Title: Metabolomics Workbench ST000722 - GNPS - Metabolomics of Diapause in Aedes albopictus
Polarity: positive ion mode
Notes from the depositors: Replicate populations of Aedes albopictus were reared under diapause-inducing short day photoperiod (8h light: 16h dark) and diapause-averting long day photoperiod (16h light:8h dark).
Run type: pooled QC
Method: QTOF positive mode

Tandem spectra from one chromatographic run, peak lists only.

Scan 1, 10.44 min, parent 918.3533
- very strong (above 70% of base peak): 613.8920; 918.3535
- medium (10-30%): 612.8864; 614.8984
- weak (below 10%): 611.8867

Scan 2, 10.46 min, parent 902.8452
- very strong (above 70% of base peak): 602.5211; 603.5253
- strong (30-70%): 601.5170; 604.5369; 605.5406; 885.7825
- medium (10-30%): 600.5057
- weak (below 10%): 606.5537; 607.5569; 867.7729

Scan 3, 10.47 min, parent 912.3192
- very strong (above 70% of base peak): 912.3179
- medium (10-30%): 591.5378; 607.8531; 608.8597; 609.8646; 610.8735
- weak (below 10%): 611.8836; 612.8875; 613.5169; 613.8915

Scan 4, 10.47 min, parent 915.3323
- very strong (above 70% of base peak): 915.3353
- strong (30-70%): 610.8741; 611.8804
- medium (10-30%): 612.8860
- weak (below 10%): 59.0623; 609.8654; 613.8935; 614.8933

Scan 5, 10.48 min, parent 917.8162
- very strong (above 70% of base peak): 613.8917
- strong (30-70%): 612.8857; 917.8231
- weak (below 10%): 59.0624; 611.8801; 614.8931

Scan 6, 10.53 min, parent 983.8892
- very strong (above 70% of base peak): 882.7625
- medium (10-30%): 577.5195
- weak (below 10%): 603.5195; 603.5464; 625.5161; 842.8198; 881.7333; 881.7961; 882.8208; 948.7598

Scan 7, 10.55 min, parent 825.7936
- very strong (above 70% of base peak): 552.5068
- strong (30-70%): 551.5031
- weak (below 10%): 524.4752; 580.5374

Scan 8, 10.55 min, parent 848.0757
- very strong (above 70% of base peak): 575.5025; 576.5074
- strong (30-70%): 548.4751; 549.4874; 577.5167
- medium (10-30%): 547.4703; 574.4948
- weak (below 10%): 550.4924; 573.4898; 830.7338

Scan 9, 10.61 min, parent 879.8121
- very strong (above 70% of base peak): 879.8117
- strong (30-70%): 578.5209; 579.5262; 580.5292; 605.5430; 606.5476
- medium (10-30%): 577.5140; 604.5397; 607.5580; 608.5610

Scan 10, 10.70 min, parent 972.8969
- very strong (above 70% of base peak): 972.8945
- medium (10-30%): 88.1130
- weak (below 10%): 575.5150; 601.5167; 603.5391; 871.7673; 969.7776

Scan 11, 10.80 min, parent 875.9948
- very strong (above 70% of base peak): 576.5052
- strong (30-70%): 575.5007; 603.5346; 604.5354
- medium (10-30%): 577.5160; 578.5191; 602.5178
- weak (below 10%): 601.5220; 605.5516; 858.7617

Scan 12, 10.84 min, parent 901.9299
- very strong (above 70% of base peak): 602.5195
- strong (30-70%): 601.5174; 603.5327; 604.5375
- medium (10-30%): 884.7770
- weak (below 10%): 265.2487; 605.5565; 898.8818; 901.9375

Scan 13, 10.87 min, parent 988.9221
- very strong (above 70% of base peak): 988.9204
- medium (10-30%): 102.1274
- weak (below 10%): 88.1124; 102.0909; 871.8004

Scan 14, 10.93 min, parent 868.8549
- very strong (above 70% of base peak): 580.5389; 581.5419
- medium (10-30%): 579.5355

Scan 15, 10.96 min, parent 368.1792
- very strong (above 70% of base peak): 88.1130
- strong (30-70%): 89.1157
- weak (below 10%): 90.1175; 145.1025; 159.1192; 199.9721; 323.3112; 333.2679

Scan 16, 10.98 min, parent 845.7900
- very strong (above 70% of base peak): 565.5530; 574.4863
- strong (30-70%): 548.4745; 573.4868; 575.5028; 589.5536; 591.5718
- medium (10-30%): 547.4691; 563.5421; 828.7170

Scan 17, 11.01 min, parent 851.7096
- very strong (above 70% of base peak): 578.5211
- strong (30-70%): 552.5052; 577.5180
- medium (10-30%): 550.4924; 551.5017; 580.5397
- weak (below 10%): 549.4854; 576.5013; 579.5277; 597.4731

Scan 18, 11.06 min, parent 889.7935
- very strong (above 70% of base peak): 592.5745
- strong (30-70%): 590.5560; 591.5696
- medium (10-30%): 589.5533; 602.5228; 604.5396; 872.8100
- weak (below 10%): 577.5185; 618.5900; 633.5778

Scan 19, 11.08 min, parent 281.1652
- very strong (above 70% of base peak): 150.0267; 151.0281
- strong (30-70%): 149.0228
- medium (10-30%): 207.0918; 281.1652
- weak (below 10%): 121.0277; 122.0303; 123.0344; 205.0847; 206.0895

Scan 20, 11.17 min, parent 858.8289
- very strong (above 70% of base peak): 858.8251
- strong (30-70%): 561.5594
- medium (10-30%): 587.5740
- weak (below 10%): 559.5454; 587.4963; 615.6080; 841.6961; 841.7864; 841.8268; 853.7212

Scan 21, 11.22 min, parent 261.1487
- very strong (above 70% of base peak): 88.1184; 98.9734; 142.0445
- strong (30-70%): 95.0861; 98.9810; 157.0235; 160.0088; 160.0293; 184.0542; 201.0670

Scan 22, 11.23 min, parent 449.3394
- very strong (above 70% of base peak): 449.3338
- strong (30-70%): 59.0625
- weak (below 10%): 171.1469

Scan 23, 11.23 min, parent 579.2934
- very strong (above 70% of base peak): 301.1409
- medium (10-30%): 579.2928

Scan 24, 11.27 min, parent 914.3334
- very strong (above 70% of base peak): 914.3291
- medium (10-30%): 609.8676; 610.8720; 611.8805; 612.8843
- weak (below 10%): 608.8614; 613.8900; 614.8909; 829.7338; 911.3931

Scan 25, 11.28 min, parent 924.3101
- very strong (above 70% of base peak): 924.3093
- weak (below 10%): 429.0874; 603.5296; 613.9086; 614.8846; 621.5699; 625.5256; 650.6228; 681.6111; 921.3410

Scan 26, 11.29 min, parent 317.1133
- very strong (above 70% of base peak): 317.1152
- weak (below 10%): 98.9781; 145.0676; 256.9614; 282.2502; 299.1641

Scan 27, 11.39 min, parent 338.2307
- very strong (above 70% of base peak): 338.2263
- strong (30-70%): 59.0616
- medium (10-30%): 60.0640; 60.0821; 279.1448
- weak (below 10%): 135.1111; 149.0218; 256.2635; 303.2299; 303.2889

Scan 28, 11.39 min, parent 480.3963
- very strong (above 70% of base peak): 88.1119; 480.3931
- strong (30-70%): 89.1147; 167.9906
- medium (10-30%): 372.9670; 462.2544
- weak (below 10%): 90.1219; 124.0213; 207.0351; 245.2313

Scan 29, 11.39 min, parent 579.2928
- very strong (above 70% of base peak): 301.1401
- medium (10-30%): 579.2928

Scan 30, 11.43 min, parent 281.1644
- very strong (above 70% of base peak): 150.0257; 151.0276
- strong (30-70%): 149.0222
- medium (10-30%): 206.0886; 207.0929; 281.1641
- weak (below 10%): 121.0275; 122.0309; 123.0340; 205.0856

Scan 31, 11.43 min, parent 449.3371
- very strong (above 70% of base peak): 449.3342
- strong (30-70%): 59.0619
- weak (below 10%): 109.1063; 345.0169; 368.3429

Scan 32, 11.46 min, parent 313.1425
- very strong (above 70% of base peak): 91.0558; 149.0230
- strong (30-70%): 313.1449
- medium (10-30%): 205.0866
- weak (below 10%): 65.0420; 239.0756; 269.0405; 271.1653; 296.1910; 296.2214

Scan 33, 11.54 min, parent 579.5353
- very strong (above 70% of base peak): 301.1404
- medium (10-30%): 579.5328

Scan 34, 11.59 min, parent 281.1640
- very strong (above 70% of base peak): 150.0258; 151.0277
- strong (30-70%): 149.0222
- medium (10-30%): 207.0892; 281.1640
- weak (below 10%): 121.0269; 122.0319; 123.0341; 205.0853; 206.0863

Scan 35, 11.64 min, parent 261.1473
- very strong (above 70% of base peak): 226.1472
- strong (30-70%): 98.9769; 141.0085; 242.9747
- medium (10-30%): 99.9803; 158.9945; 261.1477
- weak (below 10%): 178.0993; 202.0407

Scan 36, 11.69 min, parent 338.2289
- very strong (above 70% of base peak): 338.2257
- strong (30-70%): 59.0618
- medium (10-30%): 60.0653; 60.0828
- weak (below 10%): 88.1117; 149.0221; 256.2636; 279.1583; 303.3059; 321.3148

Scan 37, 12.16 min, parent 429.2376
- very strong (above 70% of base peak): 429.2425
- medium (10-30%): 165.0907
- weak (below 10%): 59.0628; 88.1119; 102.1240; 219.1345; 324.9722; 369.2130; 371.1658; 412.3673

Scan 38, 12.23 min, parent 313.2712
- very strong (above 70% of base peak): 91.0542; 149.0231
- medium (10-30%): 205.0865
- weak (below 10%): 65.0393; 121.0275; 226.9895; 239.0693; 269.0501; 296.2013; 313.2719

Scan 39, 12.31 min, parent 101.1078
- very strong (above 70% of base peak): 101.1082
- medium (10-30%): 59.0626; 60.0459
- weak (below 10%): 55.0532; 56.0614; 59.0513; 60.0833; 60.0912; 83.0855; 84.0930

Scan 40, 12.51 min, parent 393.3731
- very strong (above 70% of base peak): 149.0221; 150.0256
- strong (30-70%): 151.0269
- medium (10-30%): 167.0332; 168.0368; 281.1671; 393.3707
- weak (below 10%): 169.0381; 280.1617; 376.2556
